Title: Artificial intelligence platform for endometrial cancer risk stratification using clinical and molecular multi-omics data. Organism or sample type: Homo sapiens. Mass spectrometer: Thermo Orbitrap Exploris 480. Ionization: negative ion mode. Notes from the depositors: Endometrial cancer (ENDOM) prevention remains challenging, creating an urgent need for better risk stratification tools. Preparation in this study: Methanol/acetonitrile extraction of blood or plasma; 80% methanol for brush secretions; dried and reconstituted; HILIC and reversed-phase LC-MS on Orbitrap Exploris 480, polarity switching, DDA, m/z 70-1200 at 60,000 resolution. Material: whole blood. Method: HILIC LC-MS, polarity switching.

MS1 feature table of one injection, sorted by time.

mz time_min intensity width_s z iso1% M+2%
230.160 1.51 2.1e6 6 - - -
415.285 1.51 2.0e6 15 - - -
424.351 1.51 2.0e6 14 - - -
242.160 1.51 1.9e6 7 - - -
218.160 1.51 1.9e6 5 - - -
441.359 1.51 1.7e6 15 - - -
598.506 1.51 1.6e6 14 - - -
469.389 1.51 1.6e6 14 - - -
272.709 1.51 1.6e6 5 - - -
552.472 1.51 1.6e6 15 - - -
307.264 1.51 1.4e6 11 - - -
870.615 1.51 1.4e6 9 - - -
323.125 1.51 1.2e6 9 - - -
471.312 1.51 1.1e6 11 - - -
244.678 1.51 1.1e6 4 - - -
345.280 1.51 1.1e6 9 - - -
113.024 1.52 6.8e6 15 - - -
145.087 1.52 4.3e6 13 - - -
75.009 1.52 4.0e6 19 - - -
303.234 1.52 3.9e6 14 1 34 -
548.440 1.52 3.7e6 13 - - -
215.002 1.52 3.1e6 60 - - -
183.103 1.52 3.1e6 13 - - -
294.220 1.52 2.9e6 11 - - -
407.317 1.52 2.7e6 15 - - -
132.049 1.52 2.6e6 16 - - -
543.405 1.52 2.6e6 15 - - -
561.415 1.52 2.5e6 15 - - -
285.215 1.52 2.2e6 9 - - -
289.246 1.52 2.2e6 9 - - -
403.358 1.52 2.1e6 20 - - -
425.327 1.52 1.7e6 19 - - -
545.204 1.52 1.7e6 15 - - -
433.296 1.52 1.6e6 12 - - -
130.066 1.52 1.6e6 13 - - -
524.440 1.52 1.6e6 15 - - -
211.170 1.52 1.5e6 7 - - -
195.139 1.52 1.3e6 7 - - -
478.398 1.52 1.2e6 9 - - -
571.437 1.53 7.8e6 15 - - -
417.301 1.53 7.6e6 21 - - -
538.420 1.53 7.5e6 18 - - -
435.312 1.53 4.8e6 20 - - -
132.082 1.53 4.6e6 16 - - -
794.569 1.53 4.2e6 13 1 44 -
481.354 1.53 3.1e6 17 - - -
449.329 1.53 3.0e6 15 - - -
330.237 1.53 2.9e6 12 - - -
180.034 1.53 2.7e6 9 - - -
531.369 1.53 2.4e6 19 1 51 -
441.300 1.53 1.9e6 15 - - -
102.020 1.53 1.9e6 20 - - -
203.083 1.53 1.6e6 15 - - -
621.510 1.53 1.6e6 14 - - -
351.254 1.53 1.6e6 11 - - -
249.113 1.53 1.5e6 9 - - -
477.322 1.53 1.4e6 9 - - -
988.592 1.53 1.4e6 10 - - -
367.286 1.53 1.4e6 7 - - -
460.352 1.53 1.3e6 13 - - -
333.207 1.53 1.2e6 11 - - -
467.339 1.53 1.1e6 9 - - -
353.270 1.53 9.5e5 9 - - -
567.463 1.54 5.4e6 19 - - -
85.030 1.54 4.2e6 16 - - -
201.113 1.54 2.3e6 17 - - -
98.025 1.54 1.3e6 7 - - -
399.185 1.54 1.2e6 6 - - -
423.312 1.54 1.0e6 11 - - -
792.552 1.55 5.9e6 13 1 35 -
565.447 1.55 5.8e6 16 - - -
869.611 1.55 4.3e6 11 - - -
609.473 1.55 3.7e6 13 1 47 -
239.129 1.55 3.5e6 11 - - -
116.051 1.55 2.1e6 11 - - -
722.514 1.55 1.7e6 5 - - -
146.025 1.55 1.3e6 9 - - -
613.446 1.55 1.1e6 12 - - -
419.353 1.55 1.0e6 8 - - -
86.025 1.55 9.9e5 21 - - -
515.374 1.56 6.2e6 15 1 36 -
309.171 1.56 4.1e6 16 - - -
221.067 1.56 1.3e6 5 - - -
470.335 1.56 1.0e6 5 - - -
588.435 1.56 9.9e5 11 - - -
159.103 1.57 6.7e6 14 - - -
438.331 1.57 2.5e6 18 - - -
199.098 1.57 2.1e6 8 - - -
124.007 1.57 2.1e6 9 - - -
147.045 1.57 2.0e6 18 - - -
568.467 1.57 1.9e6 19 - - -
993.633 1.57 1.7e6 7 - - -
510.388 1.57 1.5e6 15 - - -
128.035 1.57 1.5e6 5 - - -
551.395 1.57 1.3e6 11 - - -
511.341 1.57 1.3e6 7 - - -
285.207 1.57 1.2e6 10 - - -
119.050 1.57 1.2e6 7 - - -
182.131 1.57 1.2e6 8 - - -
469.227 1.57 1.1e6 13 - - -
173.118 1.57 1.1e6 9 - - -
453.322 1.57 1.0e6 11 - - -
258.044 1.57 1.0e6 12 - - -
631.434 1.57 9.2e5 11 - - -
265.148 1.58 2.9e6 61 - - -
409.296 1.58 2.6e6 15 - - -
236.105 1.58 2.3e6 17 - - -
225.150 1.58 1.8e6 11 - - -
539.374 1.58 1.6e6 8 - - -
826.597 1.58 1.2e6 11 - - -
85.066 1.58 1.2e6 5 - - -
186.077 1.58 1.1e6 9 - - -
606.446 1.58 1.1e6 10 - - -
394.305 1.58 1.0e6 10 - - -
187.098 1.58 8.8e5 7 - - -
407.280 1.60 1.8e6 26 - - -
96.065 1.60 1.3e6 7 - - -
862.560 1.60 1.2e6 5 - - -
411.312 1.60 1.1e6 14 - - -
112.015 1.60 7.2e5 10 - - -
133.051 1.61 5.6e6 32 - - -
206.024 1.61 1.7e6 9 - - -
233.067 1.61 1.0e6 9 - - -
445.299 1.61 8.6e5 4 - - -
964.591 1.61 7.8e5 7 - - -
112.004 1.63 7.0e5 3 - - -
118.927 1.63 6.8e5 24 - - -
293.028 1.64 9.4e5 8 - - -
93.398 1.64 7.6e5 11 - - -
100.934 1.65 3.9e6 67 - - -
122.976 1.65 3.6e6 44 - - -
126.905 1.65 9.2e5 50 - - -
139.051 1.65 5.6e5 17 - - -
131.068 1.65 4.9e5 7 - - -
281.124 1.65 4.5e5 27 - - -
125.929 1.66 2.7e6 97 - - -
133.014 1.66 1.0e6 31 - - -
229.012 1.67 6.8e5 15 - - -
132.924 1.67 5.6e5 25 - - -
154.948 1.67 4.6e5 8 - - -
896.600 1.68 2.4e6 11 1 44 -
84.009 1.68 1.3e6 28 - - -
96.509 1.68 8.3e5 11 - - -
553.410 1.68 8.2e5 5 - - -
884.566 1.68 7.7e5 6 - - -
722.486 1.68 6.0e5 7 - - -
96.009 1.68 5.5e5 19 - - -
131.035 1.68 4.8e5 3 - - -
96.620 1.68 4.2e5 7 - - -
94.981 1.69 6.6e6 18 - - -
389.091 1.69 2.3e6 11 - - -
854.592 1.69 1.3e6 9 - - -
166.018 1.69 1.3e6 27 - - -
816.532 1.69 1.1e6 9 - - -
341.270 1.71 5.1e5 15 - - -
497.364 1.71 4.2e5 5 - - -
838.560 1.72 1.7e6 18 - - -
397.333 1.72 4.2e5 13 - - -
764.523 1.74 1.4e6 17 - - -
390.095 1.74 6.1e5 6 - - -
899.621 1.74 4.3e5 5 - - -
866.551 1.75 2.1e6 13 1 69 -
817.536 1.75 6.5e5 11 - - -
312.172 1.75 6.3e5 44 - - -
121.030 1.76 3.5e6 9 - - -
839.564 1.76 9.2e5 17 - - -
88.004 1.76 6.6e5 32 - - -
95.952 1.76 5.7e5 41 - - -
211.000 1.76 5.5e5 22 - - -
92.025 1.76 4.4e5 7 - - -
256.192 1.76 4.3e5 6 - - -
161.009 1.78 1.8e6 55 - - -
86.997 1.78 4.3e5 25 - - -
197.068 1.79 5.3e6 13 1 9 -
165.006 1.79 1.3e6 10 - - -
86.989 1.79 5.2e5 13 - - -
99.009 1.80 5.6e6 14 - - -
112.004 1.80 5.4e5 34 - - -
248.974 1.80 4.2e5 7 - - -
401.306 1.81 1.0e6 8 - - -
210.044 1.81 7.5e5 11 - - -
457.354 1.81 4.7e5 37 - - -
463.309 1.83 1.9e6 9 1 33 -
845.614 1.83 1.3e6 13 - - -
154.026 1.83 6.7e5 12 - - -
765.527 1.83 6.6e5 17 - - -
165.042 1.84 7.2e6 14 1 9 -
770.569 1.84 1.9e6 15 - - -
201.958 1.84 5.4e5 7 - - -
413.328 1.84 4.4e5 9 - - -
140.035 1.85 1.3e6 19 - - -
468.318 1.85 6.2e5 20 - - -
255.125 1.85 4.6e5 13 - - -
842.592 1.86 7.4e6 14 1 47 -
872.600 1.86 5.4e6 15 1 46 -
762.508 1.86 9.8e5 16 1 55 -
225.015 1.86 7.6e5 26 - - -
600.285 1.86 5.9e5 19 - - -
768.554 1.87 4.2e6 15 - - -
113.024 1.89 4.2e6 17 - - -
